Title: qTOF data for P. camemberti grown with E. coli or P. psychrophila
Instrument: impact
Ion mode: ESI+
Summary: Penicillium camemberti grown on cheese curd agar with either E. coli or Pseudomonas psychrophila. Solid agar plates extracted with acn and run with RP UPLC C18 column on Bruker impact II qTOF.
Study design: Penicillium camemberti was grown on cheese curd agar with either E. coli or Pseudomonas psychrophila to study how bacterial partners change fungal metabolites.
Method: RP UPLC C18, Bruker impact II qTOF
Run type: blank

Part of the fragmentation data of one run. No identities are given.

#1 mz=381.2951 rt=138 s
111.1189  74; 140.0486  88; 175.1020  82; 181.1978  80; 191.0085  102; 249.0347  76; 262.8882  72; 331.2137  104; 353.9964  74; 357.1418  78; 361.8352  72; 366.6779  72; 376.2241  98; 378.2669  72; 379.2272  80; 379.2889  108; 379.3190  129; 381.2988  999

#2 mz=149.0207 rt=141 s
79.0543  47; 88.0135  47; 88.0733  53; 89.9374  59; 102.0144  52; 104.9922  62; 110.0089  64; 113.9476  62; 121.0290  185; 121.1038  62; 122.0215  68; 130.0093  144; 130.9660  50; 132.0048  311; 132.0705  53; 134.9624  61; 146.0304  56; 149.0236  999

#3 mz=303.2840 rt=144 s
113.0606  38; 140.0669  67; 167.1410  42; 234.8743  40; 237.1450  40; 254.8831  39; 257.8913  42; 261.0382  41; 266.2249  42; 266.2541  39; 280.8669  123; 287.0370  42; 287.1347  40; 299.8891  63; 301.0733  80; 301.1404  999; 301.1865  59; 301.2101  57

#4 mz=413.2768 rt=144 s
129.0548  660; 157.0828  528; 269.9774  999; 278.9001  867; 280.9875  622; 281.1847  660; 353.2672  565; 360.2540  773; 368.1249  622; 381.2970  641; 387.2100  622; 389.0670  641; 389.2907  565; 390.1962  547; 398.9403  641; 406.2631  603; 410.9403  584; 411.2067  905

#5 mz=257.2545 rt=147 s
71.0842  423; 85.1022  587; 101.0872  391; 103.0774  999; 109.0653  423; 111.1187  783; 117.0895  927; 121.1001  391; 125.0954  896; 131.1100  443; 177.1640  618; 193.9978  412; 206.1882  556; 238.0151  505; 239.1448  546; 241.0107  381; 255.1747  371; 255.2459  443

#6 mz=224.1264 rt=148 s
95.0869  51; 119.0484  61; 121.1016  81; 123.1190  81; 164.0452  61; 165.0519  96; 177.9538  49; 178.1222  70; 179.0643  52; 179.1262  61; 180.9875  90; 184.9882  57; 193.0475  51; 200.9795  57; 207.0566  59; 209.1919  71; 222.1127  552; 224.1290  999

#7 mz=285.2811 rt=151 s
85.0992  92; 85.1140  61; 89.0607  62; 99.0784  54; 103.0747  89; 113.1315  49; 125.0949  69; 150.1371  52; 151.1557  49; 187.1851  50; 195.1712  52; 210.1953  52; 224.2790  61; 226.9943  68; 227.1306  50; 247.2416  56; 265.2516  81; 285.2810  999

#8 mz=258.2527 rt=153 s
69.0694  450; 71.0864  471; 81.0707  170; 85.1017  252; 89.0595  595; 103.0760  347; 111.0809  361; 117.0926  202; 131.1076  191; 145.1226  216; 163.1404  163; 197.1214  195; 205.1791  181; 215.0768  167; 219.0975  205; 221.1896  209; 256.2791  198; 258.2519  999

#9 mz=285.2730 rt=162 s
67.0548  673; 77.0397  550; 79.0541  632; 81.0709  714; 83.0491  571; 84.0535  795; 90.9038  530; 90.9151  326; 95.0865  571; 102.9464  775; 122.9744  489; 128.9875  734; 151.9670  469; 178.9279  836; 180.9259  632; 186.9344  367; 196.9116  999; 246.9174  285

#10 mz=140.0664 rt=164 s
72.9380  162; 96.0793  467; 96.9768  130; 97.9696  564; 110.0304  194; 111.0430  111; 111.9106  148; 113.9622  416; 114.0907  166; 116.9710  166; 119.9610  88; 121.0669  134; 121.1015  83; 126.9705  199; 132.9609  130; 140.0694  999

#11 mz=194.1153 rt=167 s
65.0379  136; 67.9339  147; 77.0384  606; 79.0538  355; 80.0570  136; 84.9622  218; 90.0453  147; 95.0482  268; 101.9507  322; 104.0573  115; 105.0704  158; 107.0490  999; 131.0648  142; 135.0493  126; 145.0829  60; 174.9888  82

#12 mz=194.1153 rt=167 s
61.9275  111; 62.9821  222; 65.0389  210; 67.9357  333; 68.9973  148; 74.9315  210; 77.0074  123; 77.0405  999; 78.0421  197; 79.0192  130; 90.0484  401; 91.0542  351; 92.9001  308; 93.0574  228; 95.0513  265; 101.9503  210; 107.0500  296; 158.9704  173

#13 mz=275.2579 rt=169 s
84.9697  444; 90.9765  569; 130.0074  486; 140.0677  916; 142.9461  569; 145.0497  569; 185.1162  416; 199.1409  430; 213.0693  513; 215.9292  416; 217.1862  486; 229.0763  458; 248.9395  999; 254.0510  444; 257.2476  652; 259.0049  513; 273.0968  416; 273.1721  819

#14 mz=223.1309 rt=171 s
109.1008  281; 127.1092  291; 131.9737  543; 144.9916  320; 155.9758  262; 163.0403  485; 165.0930  592; 168.9725  378; 178.1193  999; 180.9834  359; 187.1544  262; 189.1647  291; 195.0521  388; 205.9893  369; 209.1431  262; 219.0550  301; 221.1184  243; 221.1513  291

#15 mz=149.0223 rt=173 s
84.9622  117; 86.9573  148; 88.9809  83; 95.0853  91; 109.0276  80; 110.0707  117; 118.9647  91; 122.0170  176; 125.0009  102; 128.0195  159; 129.9587  88; 130.0074  80; 131.0119  100; 131.9299  125; 131.9444  80; 132.0040  330; 141.0226  102; 149.0231  999

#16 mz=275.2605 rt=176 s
141.1121  631; 149.0280  999; 185.1156  771; 188.9639  614; 200.0874  666; 213.0114  596; 215.0860  683; 221.1180  648; 234.1206  771; 234.9510  561; 236.9279  736; 237.1116  596; 238.9524  561; 255.9422  543; 257.8983  859; 273.1686  806; 273.2259  596; 275.2631  631

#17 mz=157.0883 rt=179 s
55.9455  157; 60.9869  659; 61.0791  46; 68.0493  122; 70.9411  111; 71.9272  299; 72.9375  999; 115.0522  130

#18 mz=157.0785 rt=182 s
65.9427  136; 69.9321  414; 71.9294  358; 72.9379  999; 76.9352  74; 78.9977  182; 90.9478  193; 96.0446  170; 97.0087  352; 100.9491  136; 143.0794  204

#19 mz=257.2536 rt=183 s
69.0702  243; 71.0858  928; 83.0866  314; 89.0596  692; 97.1008  607; 103.0757  999; 103.0902  278; 117.0912  257; 121.1020  407; 129.0573  271; 133.0895  257; 135.1201  250; 139.1138  328; 149.1137  271; 188.1860  350; 231.9339  285; 234.0400  314; 237.2205  414

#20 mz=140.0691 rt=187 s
56.9420  104; 72.0431  151; 95.0473  118; 96.0854  155; 97.1010  170; 97.9688  528; 99.9359  118; 111.9680  165; 113.9626  500; 113.9901  151; 116.9723  122; 117.9592  137; 117.9857  160; 123.0069  236; 126.9701  122; 126.9919  207; 131.9795  151; 140.0686  999

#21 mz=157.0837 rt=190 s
55.9364  375; 63.0023  171; 67.9362  158; 71.9303  651; 72.9374  999; 76.9339  72; 78.9964  322; 88.9536  105; 91.0539  164; 94.9387  131; 100.9446  191; 120.9895  59

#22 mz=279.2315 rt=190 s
65.0424  169; 77.0388  218; 80.0261  88; 84.9600  231; 89.9386  182; 91.0558  146; 95.0504  231; 95.0856  153; 99.9789  88; 111.0421  107; 121.0304  208; 149.0251  999; 150.0258  316; 171.0372  88; 173.0505  355; 201.0469  485; 219.0547  88; 233.9495  107

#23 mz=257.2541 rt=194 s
69.0770  400; 71.0854  783; 81.0697  416; 89.0600  999; 95.0851  376; 121.0858  472; 125.0948  520; 125.1319  479; 129.0892  432; 130.0965  360; 131.1073  535; 139.1112  935; 181.0952  368; 203.1308  464; 205.1778  352; 219.2096  464; 237.2246  416; 238.9277  360

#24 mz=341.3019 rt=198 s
69.0694  204; 111.0789  168; 114.1389  186; 163.0765  241; 245.9708  182; 248.0689  236; 263.0236  182; 278.9188  177; 282.8908  191; 285.1780  195; 291.1859  173; 299.9164  168; 305.0700  164; 331.2148  213; 339.2388  250; 339.2630  186; 339.2933  168; 341.3066  999

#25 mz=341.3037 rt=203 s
157.0836  158; 162.9988  131; 236.9890  158; 285.0168  148; 296.1970  158; 301.0746  138; 305.3041  152; 313.2055  289; 314.2275  127; 315.0037  131; 316.8972  241; 327.2024  296; 327.2835  217; 329.2664  148; 331.2104  293; 339.2118  234; 339.2582  179; 341.3049  999

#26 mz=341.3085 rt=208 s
115.0397  196; 138.9055  156; 154.1248  152; 157.0820  272; 163.0782  248; 222.8949  172; 253.9633  184; 263.1299  172; 281.2870  172; 293.2152  160; 313.2018  220; 327.1994  200; 331.2146  507; 339.0360  192; 339.2206  172; 339.2472  268; 339.2744  160; 341.3055  999

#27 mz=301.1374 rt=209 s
81.0693  49; 113.0611  40; 130.0582  31; 142.1315  33; 231.9723  26; 243.0439  37; 258.2513  37; 276.2603  43; 280.8743  29; 281.2093  29; 282.2847  33; 283.1763  26; 284.9548  44; 285.1778  39; 287.2348  33; 299.0927  28; 299.2946  36; 301.1411  999

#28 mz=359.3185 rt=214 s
95.0857  67; 113.1320  31; 137.1371  34; 249.2554  61; 249.2784  34; 250.0976  32; 267.2679  988; 268.2714  132; 285.2788  70; 288.9186  54; 301.1405  72; 309.3002  41; 312.8783  32; 341.3048  999; 341.3794  47; 342.3106  352; 343.3102  54; 359.3150  327

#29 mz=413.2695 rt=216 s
274.8312  26; 282.8943  36; 308.0159  29; 326.9470  31; 329.0211  41; 346.8837  33; 350.8913  26; 353.2615  26; 370.0305  29; 370.0694  39; 370.8817  27; 371.1968  28; 372.2373  33; 390.2157  44; 397.3568  26; 411.1322  30; 411.3510  40; 413.2678  999

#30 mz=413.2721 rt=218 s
80.9476  925; 143.0719  574; 161.0256  703; 248.0034  870; 249.0824  833; 265.1772  740; 278.8942  592; 285.1333  648; 309.1657  906; 310.1560  648; 341.1305  703; 353.2661  962; 354.1909  629; 356.9364  592; 371.1440  648; 379.8692  592; 387.8698  703; 390.2162  999

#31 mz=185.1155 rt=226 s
70.0960  48; 97.0993  86; 105.0538  70; 118.9408  49; 119.9711  55; 126.0572  78; 138.0988  54; 142.9593  49; 143.9951  46; 145.9403  55; 159.9686  46; 161.9721  120; 163.9071  49; 163.9386  313; 164.9289  67; 166.9854  52; 168.1051  59; 185.1148  999

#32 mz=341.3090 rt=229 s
123.1161  54; 125.1310  72; 169.1234  53; 179.0659  58; 242.9675  67; 263.1708  55; 264.2771  53; 267.2640  51; 272.9497  61; 274.9563  53; 279.0311  76; 313.1995  73; 313.2289  101; 331.2141  76; 339.1387  63; 339.1776  66; 339.2134  129; 341.3066  999

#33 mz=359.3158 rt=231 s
58.9589  315; 67.0537  999; 69.0708  321; 71.0983  232; 79.0529  375; 81.0697  868; 82.9529  226; 82.9779  309; 85.1022  238; 95.0860  701; 95.0990  208; 100.9553  285; 109.1035  256; 141.0194  196; 169.0556  214; 197.0822  214; 216.0923  214; 322.8640  190

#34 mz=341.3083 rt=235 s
123.1196  49; 125.1333  57; 157.0457  49; 172.1299  59; 226.0261  49; 228.8954  56; 272.1599  51; 280.9143  65; 280.9471  60; 299.2914  114; 301.0771  51; 303.2372  54; 309.2107  51; 313.1974  91; 321.8760  59; 339.1418  62; 339.3257  60; 341.3044  999

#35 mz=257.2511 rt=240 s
71.0863  94; 83.0845  67; 85.1041  42; 89.0602  89; 97.1000  87; 99.1180  38; 103.0724  45; 117.0905  71; 129.0937  56; 135.1177  47; 138.1344  40; 139.1113  52; 141.1308  38; 173.1532  46; 201.1841  49; 234.0083  52; 237.2211  133; 257.2485  999

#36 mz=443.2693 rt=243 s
82.9441  83; 135.1179  93; 223.8820  99; 254.1322  142; 293.0515  91; 297.9588  91; 307.2473  83; 314.1889  150; 372.9013  134; 378.9189  80; 381.2977  999; 382.3004  216; 383.0099  93; 398.1039  91; 425.4018  88; 426.0013  83; 441.2985  238; 443.2668  523

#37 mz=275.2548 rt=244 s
82.0273  282; 184.1930  174; 185.1241  203; 196.9907  170; 221.1649  166; 231.0057  187; 234.0569  149; 237.0948  149; 239.1644  149; 240.1962  145; 240.9961  174; 252.8727  220; 254.0610  182; 254.9514  178; 258.1572  174; 273.1679  999; 273.2052  253; 275.2524  133

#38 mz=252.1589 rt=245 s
80.9458  95; 81.0690  50; 97.1014  116; 101.0965  56; 113.0591  86; 113.0960  50; 115.0358  72; 117.0920  79; 121.1138  56; 177.0105  52; 208.9574  69; 209.1210  79; 209.1595  82; 219.2089  66; 233.2246  57; 235.2043  80; 250.1453  89; 252.1578  999

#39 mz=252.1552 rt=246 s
95.0862  30; 99.1180  50; 139.1030  38; 151.1476  32; 153.1265  30; 154.0850  29; 163.0050  31; 194.1512  37; 195.0889  32; 212.9387  41; 213.9233  45; 219.2146  33; 237.2219  34; 246.0061  35; 250.0498  30; 250.0827  42; 250.1470  69; 252.1571  999

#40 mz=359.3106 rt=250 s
97.1007  45; 249.2584  49; 267.2688  836; 268.2715  133; 285.2802  32; 341.3065  999; 342.3083  221

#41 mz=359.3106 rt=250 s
67.0546  361; 69.0694  538; 71.0849  399; 79.0548  164; 81.0706  999; 83.0860  217; 85.1008  556; 90.9762  105; 95.0862  623; 96.0887  140; 97.1024  311; 109.1001  369; 111.0788  115; 121.1001  167; 150.9785  102; 177.0525  97; 241.1095  120; 285.8600  107

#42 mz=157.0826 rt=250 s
83.0851  72; 105.9351  79; 105.9502  136; 106.9926  999; 113.9651  74; 114.0639  72; 116.9758  106; 125.0021  210; 128.9558  92; 133.1029  84; 135.9449  277; 135.9607  185; 139.0182  84; 139.1130  92; 140.1058  84; 146.9614  185; 153.9546  99; 157.0826  930

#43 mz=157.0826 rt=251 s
48.9383  31; 55.9362  144; 60.9865  253; 72.9367  999; 74.9293  175; 77.0383  136; 90.9976  82; 91.0542  136; 102.0500  101; 141.0776  210

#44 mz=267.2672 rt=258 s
81.0698  342; 83.0840  309; 97.1017  999; 111.1194  362; 113.1392  322; 151.1442  262; 215.1775  328; 227.0329  731; 227.2358  268; 227.2568  275; 231.1381  268; 231.2110  275; 246.9091  268; 249.2202  429; 249.2573  315; 265.0648  396; 265.1398  362; 265.1775  490

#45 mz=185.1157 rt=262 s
81.0707  40; 85.1002  44; 103.9402  49; 107.0856  64; 109.1037  56; 113.9615  41; 124.9888  43; 125.0939  64; 125.9874  56; 128.9503  54; 135.9449  35; 141.9587  36; 143.0871  36; 144.9608  46; 153.9566  53; 163.9440  63; 181.9526  37; 185.1148  999

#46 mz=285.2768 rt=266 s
71.0854  40; 85.1014  51; 89.0603  35; 95.0870  40; 167.1405  40; 173.1636  38; 199.0411  35; 205.1915  36; 211.1303  45; 215.2033  38; 219.1983  34; 235.2041  55; 247.2454  52; 261.2432  46; 266.2552  36; 283.1491  63; 283.1707  35; 285.2804  999

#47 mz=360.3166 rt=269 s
67.0546  799; 69.0710  590; 71.0862  682; 72.0885  249; 81.0697  999; 82.0770  221; 83.0858  337; 85.1011  473; 89.0587  329; 93.0704  209; 95.0862  690; 96.0874  253; 97.1012  385; 104.0657  209; 109.1015  779; 123.1172  289; 197.9944  217; 207.0325  229

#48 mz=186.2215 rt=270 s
69.0715  21; 82.0648  23; 83.0851  23; 84.0546  21; 97.1035  39; 101.9501  24; 105.9344  26; 113.9629  24; 114.9816  22; 123.1179  23; 128.9502  26; 145.9315  45; 163.9416  115; 163.9647  34; 169.1215  58; 171.1062  24; 181.9484  42; 186.2220  999

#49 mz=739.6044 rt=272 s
381.2976  999; 382.3001  216; 383.3032  44; 739.6095  107

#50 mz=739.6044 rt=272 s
72.0826  94; 80.9497  97; 132.9908  102; 245.1581  110; 297.0506  115; 323.2241  102; 334.9463  128; 359.2495  157; 368.2958  131; 379.2477  107; 381.2960  999; 382.3030  212; 390.8502  102; 393.0090  102; 407.8370  102; 420.8032  136; 539.1484  125; 583.1992  97

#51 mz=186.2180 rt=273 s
105.9353  34; 109.1005  30; 114.9546  27; 117.9798  21; 119.9572  18; 124.1200  17; 128.9497  34; 135.1161  18; 145.9297  31; 146.9945  18; 151.1128  27; 155.9720  28; 159.9702  27; 163.9422  31; 164.9446  19; 170.1170  42; 181.9512  32; 186.2213  999

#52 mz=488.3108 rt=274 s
129.0606  333; 129.9877  320; 227.1252  248; 277.1443  405; 277.9206  215; 357.8987  222; 374.8601  242; 398.9724  222; 413.2720  235; 431.2287  222; 440.7087  222; 449.2188  379; 465.2006  222; 467.2379  261; 467.9057  307; 470.0738  261; 471.2447  274; 488.3061  999

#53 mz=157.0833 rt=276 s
55.9337  559; 56.9439  75; 60.9897  207; 61.0043  75; 64.9425  132; 69.9369  151; 71.9295  421; 72.9365  999; 78.9976  214; 88.9529  157; 90.9479  138; 97.0097  239; 100.9455  226; 128.0602  245; 130.0671  151

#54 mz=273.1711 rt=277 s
117.0896  58; 144.0719  58; 188.9596  55; 189.9601  52; 197.0823  55; 201.0404  60; 204.8938  53; 213.1832  65; 228.9947  67; 230.1373  53; 231.9776  77; 243.1916  58; 243.9019  53; 246.9419  80; 257.1718  52; 271.1554  79; 271.2417  62; 273.1673  999

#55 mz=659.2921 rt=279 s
73.0222  208; 80.9495  277; 82.9454  219; 177.0100  214; 217.0453  306; 232.0919  208; 269.1499  254; 301.1420  999; 335.2090  237; 341.9148  254; 364.2550  260; 439.2331  214; 459.2347  214; 461.2527  300; 465.2109  231; 471.1163  323; 601.1576  225; 659.2835  791

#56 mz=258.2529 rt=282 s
59.0493  341; 71.0851  391; 83.0853  371; 89.0588  806; 97.0627  336; 101.0325  292; 101.0613  287; 117.0922  237; 125.1312  326; 159.1414  237; 191.1023  223; 192.0271  252; 196.1448  257; 199.0765  237; 237.2191  233; 239.2372  228; 240.1277  242; 258.2498  999

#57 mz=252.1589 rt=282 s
69.0700  121; 97.1015  130; 115.0359  124; 117.0920  95; 129.0902  70; 153.1736  78; 177.1061  78; 177.1250  69; 191.1037  104; 191.1400  86; 213.9223  80; 217.1186  112; 229.0278  66; 236.9642  72; 237.2218  81; 250.1418  231; 250.1802  87; 252.1571  999

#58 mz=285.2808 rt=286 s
71.0880  25; 85.1017  30; 89.0587  42; 101.0578  47; 109.1009  47; 117.0892  37; 135.1159  53; 139.1121  26; 143.1119  27; 157.1208  41; 181.1593  38; 207.1422  26; 242.9187  26; 265.2511  38; 266.2177  26; 267.1968  49; 283.2459  31; 285.2795  999

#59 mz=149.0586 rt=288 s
78.9978  166; 79.0631  226; 81.0683  160; 95.0850  199; 99.0062  248; 105.0328  226; 106.8998  243; 112.9544  177; 123.0561  188; 123.0919  177; 130.0081  408; 130.9667  215; 131.0031  315; 131.0607  188; 132.0038  767; 132.9371  138; 133.0054  155; 149.0587  999

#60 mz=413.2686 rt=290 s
185.1162  26; 195.1365  31; 198.0365  28; 233.0744  24; 247.2006  26; 295.1323  25; 318.9310  34; 330.9771  34; 342.1716  25; 353.9003  28; 357.9080  31; 366.0678  37; 371.1007  37; 372.2390  35; 388.2084  26; 399.3619  26; 411.2657  27; 413.2672  999
